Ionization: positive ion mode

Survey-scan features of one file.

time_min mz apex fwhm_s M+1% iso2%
10.64 518.308 7.3e2 14 - -
10.66 519.313 2.2e2 15 - -
10.66 520.268 1.1e2 6 - -
10.89 519.316 9.7e1 6 - -
10.96 277.209 1.7e2 20 - -
11.13 527.223 8.9e1 18 - -
11.29 527.221 9.2e1 18 - -
11.31 333.233 2.2e2 26 - -
11.31 527.229 1.1e2 9 27 -
11.32 469.222 8.9e1 14 - -
11.37 487.232 1.6e2 22 - -
11.39 478.279 6.8e2 20 28 7
11.41 521.327 5.7e2 21 - -
11.43 520.322 1.7e3 21 - -
11.48 579.268 1.1e2 35 - -
11.49 335.250 1.6e2 25 - -
11.52 537.290 2.5e2 6 - -
11.54 353.260 1.8e2 20 - -
11.74 279.223 1.1e2 7 - -
12.00 484.372 1.0e2 16 - -
12.02 313.226 1.5e2 8 18 -
12.02 313.229 1.4e2 18 - -
12.02 379.296 8.9e1 12 - -
12.03 445.302 1.8e2 17 26 -
12.03 440.347 1.1e2 5 - -
12.03 489.329 9.7e1 4 38 -
12.04 401.277 3.2e2 17 25 -
12.05 357.252 3.3e2 17 21 -
12.07 335.264 1.8e2 17 - -
12.08 489.320 8.7e1 3 - -
12.10 415.292 1.0e2 20 - -
12.12 371.265 8.7e1 3 - -
12.13 454.282 2.0e2 5 - -
12.15 496.326 6.7e2 16 - -
12.18 371.265 1.1e2 5 - -
12.19 497.330 2.0e2 13 - -
12.52 522.341 2.3e2 14 35 -
12.73 473.331 9.5e1 11 - -
12.81 429.308 1.1e2 15 - -
12.89 429.305 1.0e2 5 - -
13.07 337.264 1.6e2 31 - -
13.28 337.264 1.2e2 11 - -
13.46 505.244 1.9e2 6 - -
13.48 465.247 1.4e2 16 - -
13.48 447.238 9.5e1 11 - -
13.50 311.249 3.5e2 29 - -
13.52 312.253 9.3e1 17 - -
13.56 539.174 8.5e1 20 - -
13.60 465.247 1.3e2 12 - -
13.64 447.239 1.1e2 17 - -
13.66 539.180 8.8e1 2 - -
13.67 505.238 2.2e2 28 - -
13.69 312.253 9.4e1 9 - -
13.74 336.321 9.7e1 7 - -
14.15 335.142 1.4e2 7 - -
14.16 279.221 3.1e2 6 - -
14.16 279.224 3.4e2 7 25 -
14.44 447.238 2.9e2 43 - -
14.44 311.252 9.9e1 4 - -
14.49 311.248 9.9e1 22 - -
14.52 465.248 2.9e2 42 - -
14.60 311.251 9.5e1 4 - -
14.60 448.247 8.4e1 3 43 -
14.61 539.175 1.1e2 30 - -
14.62 256.256 2.8e2 7 21 -
14.66 139.984 8.5e1 62 - -
14.68 637.287 6.8e2 5 - -
14.68 659.269 3.1e2 5 32 -
14.68 654.311 1.1e2 5 - -
14.70 505.239 2.8e2 44 27 -
14.71 539.171 8.9e1 8 - -
14.77 313.265 1.4e2 23 - -
14.85 507.250 1.4e2 8 - -
14.87 282.269 5.1e2 6 26 -
15.01 337.160 1.6e2 5 - -
15.01 376.308 1.5e2 6 39 -
15.06 507.253 1.6e2 51 - -
15.09 141.977 8.5e1 15 - -
15.11 141.981 8.8e1 4 - -
15.12 308.285 1.0e2 6 26 -
15.13 143.956 1.2e2 32 - -
15.14 111.012 7.2e2 57 - -
15.18 111.516 1.3e2 44 - -
15.19 139.984 1.8e2 44 - -
15.19 184.980 1.2e2 25 - -
15.21 112.011 3.8e2 52 - -
15.22 100.505 2.0e2 45 - -
15.32 559.114 1.7e2 3 50 49
15.33 593.259 4.7e2 4 - -
15.39 566.541 8.6e1 4 - -
15.40 184.981 1.1e2 21 - -
15.42 334.301 1.0e2 3 26 -
15.44 538.515 9.9e1 17 - -
15.46 552.536 9.8e1 5 - -
15.48 536.503 8.8e1 20 - -
15.48 594.576 8.6e1 23 52 -
15.52 548.502 8.4e1 51 - -
15.53 550.516 1.2e2 25 - -
15.58 538.510 9.7e1 4 - -
15.59 564.532 1.1e2 22 - -
15.63 576.527 9.9e1 2 - -
15.63 648.630 8.6e1 6 - -
15.65 562.514 1.1e2 13 51 -
15.65 538.521 1.0e2 10 - -
15.66 578.553 9.1e1 4 - -
15.68 562.523 1.1e2 10 - -
15.68 608.586 8.4e1 4 - -
15.69 554.544 8.6e1 24 - -
15.69 406.317 4.2e2 10 28 -
15.69 338.332 2.2e2 11 32 7
15.69 143.956 8.5e1 10 - -
15.70 524.501 1.0e2 19 42 -
15.70 568.558 9.0e1 7 - -
15.72 594.579 1.0e2 14 48 -
15.73 550.516 1.1e2 46 - -
15.74 554.550 9.4e1 4 - -
15.75 566.547 1.1e2 22 - -
15.75 536.502 9.7e1 17 - -
15.75 622.604 8.4e1 9 - -
15.77 554.539 9.6e1 5 - -
15.79 576.532 1.1e2 12 56 -
15.80 602.550 8.8e1 23 - -
15.80 636.618 8.5e1 12 65 -
15.80 395.207 1.0e2 5 - -
15.81 538.519 1.1e2 24 49 -
15.84 568.563 9.9e1 7 49 -
15.84 618.573 8.9e1 6 - -
15.84 582.569 8.4e1 8 - -
15.86 622.601 9.2e1 5 - -
15.86 540.532 8.7e1 29 - -
15.89 548.502 8.4e1 16 - -
15.91 588.530 8.9e1 30 - -
15.92 566.543 1.2e2 5 - -
15.93 564.533 1.3e2 25 - -
15.93 568.560 1.0e2 17 44 -
15.94 552.531 1.2e2 36 - -
15.94 604.560 1.0e2 20 61 -
15.94 632.584 9.1e1 6 - -
15.95 592.559 1.2e2 30 - -
15.95 616.562 8.4e1 7 - -
15.97 284.284 7.0e2 5 22 -
15.98 608.590 1.2e2 34 - -
16.01 580.559 1.2e2 5 - -
16.02 250.169 1.2e2 5 - -
16.02 618.570 1.1e2 11 - -
16.03 602.545 8.4e1 39 59 -
16.04 619.593 1.1e2 4 - -
16.05 310.281 2.1e3 3 - -
16.05 311.299 1.2e3 5 20 -
16.05 293.276 1.9e2 5 22 -
16.05 620.592 1.3e2 31 - -
16.05 619.581 1.0e2 8 - -
16.05 634.605 9.8e1 29 - -
16.06 222.141 1.3e2 4 - -
16.07 566.549 1.3e2 19 - -
16.07 562.516 9.6e1 59 - -
16.07 636.620 8.9e1 18 48 -
16.10 536.502 8.7e1 13 - -
16.11 610.609 8.6e1 7 - -
16.12 552.536 1.1e2 3 - -
16.12 648.619 8.8e1 43 64 -
16.13 604.564 1.1e2 14 - -
16.13 618.580 1.0e2 26 - -
16.13 554.545 1.0e2 46 - -
16.14 622.612 1.1e2 10 - -
16.14 564.536 9.7e1 4 - -
16.16 578.546 1.4e2 53 - -
16.16 592.563 1.3e2 18 - -
16.18 590.546 1.1e2 68 - -
16.18 536.500 8.4e1 27 - -
16.19 580.563 1.3e2 66 - -
16.20 336.312 1.1e3 4 30 -
16.20 319.290 3.0e2 4 22 -
16.20 596.582 9.1e1 5 - -
16.20 338.326 8.7e1 4 - -
16.21 290.201 1.2e2 4 - -
16.21 552.532 1.1e2 17 - -
16.21 634.613 8.8e1 7 52 -
16.22 618.583 9.9e1 6 - -
16.23 576.529 9.3e1 53 56 -
16.25 564.533 1.0e2 49 - -
16.25 634.606 1.0e2 17 - -
16.27 604.561 1.1e2 38 - -
16.27 548.503 9.1e1 8 - -
16.29 633.133 4.1e2 3 64 47
16.29 594.577 1.2e2 30 - -
16.29 620.591 1.0e2 40 - -
16.29 606.577 1.4e2 79 - -
16.33 336.319 1.2e2 4 30 -
16.34 578.549 1.1e2 13 - -
16.34 582.578 1.0e2 25 - -
16.35 578.539 1.1e2 5 - -
16.35 632.592 9.4e1 31 - -
16.35 610.595 8.4e1 3 - -
16.37 568.564 9.9e1 17 53 -
16.38 622.609 9.8e1 16 - -
16.40 646.601 8.4e1 4 - -
16.42 618.576 9.8e1 26 - -
16.43 648.623 8.6e1 21 64 -
16.45 580.566 1.2e2 6 - -
16.46 550.521 8.8e1 4 - -
16.46 538.516 9.0e1 19 - -
16.47 101.067 1.3e2 72 - -
16.47 592.561 1.1e2 20 - -
16.50 636.629 8.5e1 7 - -
16.55 324.318 1.8e2 4 - -
16.55 566.548 1.1e2 39 43 -
16.57 580.566 1.2e2 3 - -
16.57 582.577 9.7e1 13 - -
16.58 578.545 1.1e2 18 - -
16.62 430.903 9.3e1 17 - -
16.62 622.608 8.9e1 6 - -
16.66 594.580 1.1e2 17 - -
16.67 632.596 8.7e1 13 - -
16.67 648.621 8.4e1 8 - -
16.68 552.531 9.5e1 7 - -
16.68 538.517 8.4e1 30 48 -
16.68 413.250 1.7e3 3 - -
16.68 414.260 5.5e2 4 20 -
16.68 391.275 3.5e2 4 31 -
16.68 149.018 1.0e2 4 - -
16.69 803.518 2.2e2 5 - -
16.70 580.560 1.0e2 11 - -
16.71 393.286 4.9e2 4 25 -
16.73 622.601 1.0e2 11 - -
16.77 590.541 9.2e1 11 - -
16.78 620.596 1.0e2 4 - -
16.79 596.588 9.4e1 15 - -
16.79 592.559 1.0e2 5 - -
16.82 660.619 9.1e1 11 - -
16.84 594.571 1.1e2 4 - -
16.84 552.533 9.3e1 10 - -
16.85 634.613 9.4e1 4 - -
16.89 566.542 9.7e1 5 - -
16.90 393.287 3.1e2 4 27 -
16.92 536.147 9.6e1 5 - -
16.93 636.615 9.0e1 8 61 -
16.95 594.578 1.1e2 5 - -
16.95 646.601 8.6e1 5 - -
16.97 622.610 9.6e1 5 - -
17.00 251.177 1.4e2 6 - -
17.01 341.890 9.0e1 3 - -
17.02 675.655 4.1e3 3 51 13
17.02 338.867 2.0e3 4 - -
17.02 321.302 8.9e2 3 31 -
17.02 338.765 7.9e2 2 - -
17.02 339.872 7.7e2 3 - -
17.02 340.771 6.9e2 4 - -
17.02 339.643 5.6e2 4 - -
17.02 406.315 4.7e2 3 28 11
17.02 340.157 3.9e2 3 - -
17.02 341.289 3.7e2 2 - -
17.02 340.918 3.4e2 3 - -
17.02 341.147 3.2e2 3 - -
17.02 338.996 2.6e2 3 - -
17.02 697.637 2.6e2 4 56 21
17.02 266.165 2.3e2 5 - -
17.02 339.787 2.2e2 3 - -
17.02 339.503 1.9e2 4 - -
17.02 303.298 1.2e2 6 - -
17.02 374.295 9.1e1 4 - -
17.03 340.020 9.9e2 3 9 -
17.03 360.315 2.5e2 4 - -
17.03 228.190 2.2e2 5 16 -
17.03 649.634 8.9e1 3 - -
17.04 250.168 6.9e2 6 19 3
17.04 312.316 4.3e2 5 31 -
17.06 606.576 1.4e2 10 - -
17.08 582.576 1.1e2 19 - -
17.08 554.546 9.2e1 7 - -
17.08 568.566 9.0e1 5 - -
17.11 632.592 1.4e2 11 - -
17.11 566.547 1.4e2 47 - -
17.11 564.530 1.2e2 12 - -
17.11 550.517 1.1e2 16 - -
17.11 630.574 8.8e1 23 - -
17.12 608.591 1.6e2 47 46 -
17.12 592.562 1.5e2 33 62 -
17.13 552.530 1.3e2 14 - -
17.13 578.551 1.2e2 8 - -
17.13 574.516 9.6e1 13 - -
17.14 562.517 1.0e2 20 - -
17.15 622.608 1.6e2 28 55 -
17.15 596.589 1.3e2 16 - -
17.15 590.545 1.2e2 57 - -
17.15 616.561 1.0e2 9 - -
17.15 638.633 9.1e1 4 - -
17.16 580.564 1.5e2 9 - -
17.16 568.559 1.2e2 12 - -
17.16 602.543 9.8e1 16 - -
17.16 548.497 9.7e1 8 - -
17.16 652.650 8.4e1 9 - -
17.17 594.575 1.5e2 21 - -
17.17 578.542 1.2e2 3 - -
17.17 610.605 1.1e2 26 - -
17.17 644.584 9.8e1 7 - -
17.17 635.607 9.0e1 26 - -
17.17 554.550 8.9e1 3 - -
17.18 582.572 1.2e2 9 - -
17.18 662.635 1.2e2 46 - -
17.18 658.605 9.7e1 16 - -
17.19 606.577 1.6e2 43 58 -
17.19 620.592 1.4e2 13 - -
17.19 576.532 1.1e2 36 58 -
17.19 660.619 1.1e2 21 - -
17.19 630.570 9.5e1 7 - -
17.20 646.606 1.3e2 24 - -
17.21 604.558 1.4e2 5 62 -
17.21 554.545 1.0e2 12 - -
17.22 648.623 1.2e2 25 - -
17.22 624.613 1.1e2 10 - -
17.22 618.568 1.1e2 4 - -
17.22 664.646 1.1e2 22 - -
17.22 650.640 9.1e1 3 - -
17.23 421.316 2.2e2 5 40 -
17.23 650.628 1.2e2 3 - -
17.24 688.650 8.4e1 25 - -
17.26 664.436 1.5e2 4 - -
17.26 620.593 1.4e2 5 - -
17.26 636.625 1.1e2 3 - -
17.26 610.598 1.0e2 4 - -
17.27 685.415 1.3e3 7 49 14
17.27 742.475 5.0e2 7 55 17
17.27 763.496 4.4e2 7 - -
17.27 751.498 9.8e1 5 - -
17.27 588.530 9.6e1 26 - -
17.27 548.501 9.4e1 14 - -
17.28 694.477 5.2e2 7 57 -
17.28 708.492 5.1e2 7 52 15
17.28 764.508 3.9e2 7 44 -
17.28 750.506 2.1e2 4 57 -
17.28 680.467 8.9e1 6 - -
17.28 663.436 3.5e2 6 42 -
17.29 604.565 1.1e2 4 - -
17.30 638.634 9.2e1 15 - -
17.32 674.633 9.1e1 19 52 -
17.32 676.644 9.0e1 2 - -
17.33 634.605 1.5e2 30 - -
17.33 421.319 2.3e2 12 36 -
17.34 650.637 1.2e2 9 48 -
17.34 550.515 1.0e2 12 - -
17.34 666.656 9.2e1 4 - -
17.36 616.565 1.0e2 8 - -
17.36 568.564 9.7e1 7 - -
17.37 620.588 1.3e2 7 - -
17.37 582.579 1.0e2 7 - -
17.37 660.610 8.9e1 6 - -
17.39 607.581 9.0e1 14 - -
17.40 593.557 9.5e1 9 - -
17.40 637.625 8.4e1 4 - -
17.41 638.616 1.1e2 4 - -
17.41 624.620 1.1e2 7 41 -
17.41 674.627 9.3e1 5 - -
17.42 582.577 1.1e2 12 - -
17.42 649.615 8.7e1 7 - -
17.43 568.562 1.1e2 25 - -
17.44 596.590 1.2e2 20 - -
17.44 538.516 1.1e2 33 - -
17.44 652.642 1.0e2 16 - -
17.44 621.591 9.3e1 22 - -
17.44 676.648 8.9e1 7 - -
17.45 562.517 9.5e1 24 - -
17.46 636.621 1.3e2 14 - -
17.46 602.545 9.6e1 16 - -
17.46 595.573 8.6e1 14 - -
17.46 265.954 8.5e1 13 - -
17.47 630.577 1.0e2 8 - -
17.47 605.557 9.1e1 21 - -
17.48 620.594 1.5e2 28 - -
17.48 540.531 9.3e1 19 50 -
17.49 580.558 1.2e2 8 - -
17.49 666.649 8.4e1 3 - -
17.50 564.531 1.3e2 18 - -
17.50 616.558 9.8e1 26 - -
17.50 607.571 9.5e1 11 - -
17.50 658.603 9.1e1 20 - -
17.50 622.598 1.3e2 4 - -
17.50 610.604 1.2e2 17 - -
17.50 660.623 1.0e2 11 - -
17.50 623.604 9.2e1 20 - -
17.51 554.541 1.0e2 15 - -
17.51 536.503 8.6e1 46 - -
17.52 618.576 1.3e2 42 - -
17.52 552.532 1.3e2 35 50 -
17.53 594.577 1.4e2 25 54 -
17.53 604.560 1.4e2 18 - -
17.53 619.578 9.0e1 13 - -
17.54 650.629 1.2e2 16 - -
17.54 550.517 1.0e2 13 - -
17.55 648.619 1.3e2 22 - -
17.55 634.610 1.3e2 8 - -
17.55 624.615 1.2e2 15 - -
17.55 678.669 8.9e1 7 - -
17.55 548.503 8.5e1 6 50 -
17.56 632.589 1.2e2 36 - -
17.57 576.527 8.5e1 5 - -
17.61 171.181 1.4e2 3 - -
17.61 636.616 1.2e2 6 - -
17.63 566.874 1.6e2 10 - -
17.63 498.889 1.4e2 11 - -
